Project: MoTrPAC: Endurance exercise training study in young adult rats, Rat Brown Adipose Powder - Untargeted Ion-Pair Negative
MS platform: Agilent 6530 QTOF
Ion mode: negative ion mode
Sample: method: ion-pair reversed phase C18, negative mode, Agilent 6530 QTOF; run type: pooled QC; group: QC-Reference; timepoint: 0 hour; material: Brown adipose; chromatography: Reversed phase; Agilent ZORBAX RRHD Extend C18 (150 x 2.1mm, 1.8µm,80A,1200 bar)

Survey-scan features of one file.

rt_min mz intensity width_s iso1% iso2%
1.46 226.084 3.6e3 5 - -
1.46 374.037 3.3e3 11 - -
1.46 438.068 3.1e3 10 - -
1.46 459.046 2.4e3 14 - -
1.46 362.081 2.3e3 10 - -
1.46 450.024 2.2e3 9 - -
1.46 437.064 2.0e3 9 - -
1.48 356.066 5.9e3 11 - -
1.48 456.041 3.1e3 10 - -
1.50 377.042 3.3e3 10 - -
1.50 287.009 3.1e3 22 - -
1.50 532.027 2.0e3 10 - -
1.53 458.042 1.9e3 8 - -
1.60 298.003 4.1e3 21 - -
1.60 215.034 2.2e3 20 - -
1.60 405.081 2.0e3 16 - -
1.60 768.115 1.9e3 4 - -
1.61 222.015 8.4e3 11 - -
1.61 281.031 3.9e3 7 - -
1.61 378.999 3.6e3 14 - -
1.61 385.015 3.2e3 12 - -
1.61 239.940 2.8e3 8 - -
1.61 461.001 1.9e3 10 - -
1.63 320.076 6.7e3 20 - -
1.63 444.033 5.1e3 7 - -
1.63 466.014 3.8e3 13 27 -
1.63 459.999 2.6e3 8 - -
1.63 542.001 2.0e3 10 - -
1.63 607.031 2.0e3 8 - -
1.63 304.070 1.9e3 16 - -
1.65 337.956 4.3e3 11 - -
1.65 304.018 4.1e3 10 - -
1.65 255.953 3.4e3 9 - -
1.65 278.982 2.5e3 20 - -
1.65 339.951 2.2e3 13 - -
1.65 421.953 2.1e3 11 - -
1.65 623.000 1.9e3 17 - -
1.66 326.001 4.3e3 25 - -
1.66 419.959 3.5e3 14 - -
1.66 422.962 2.2e3 9 - -
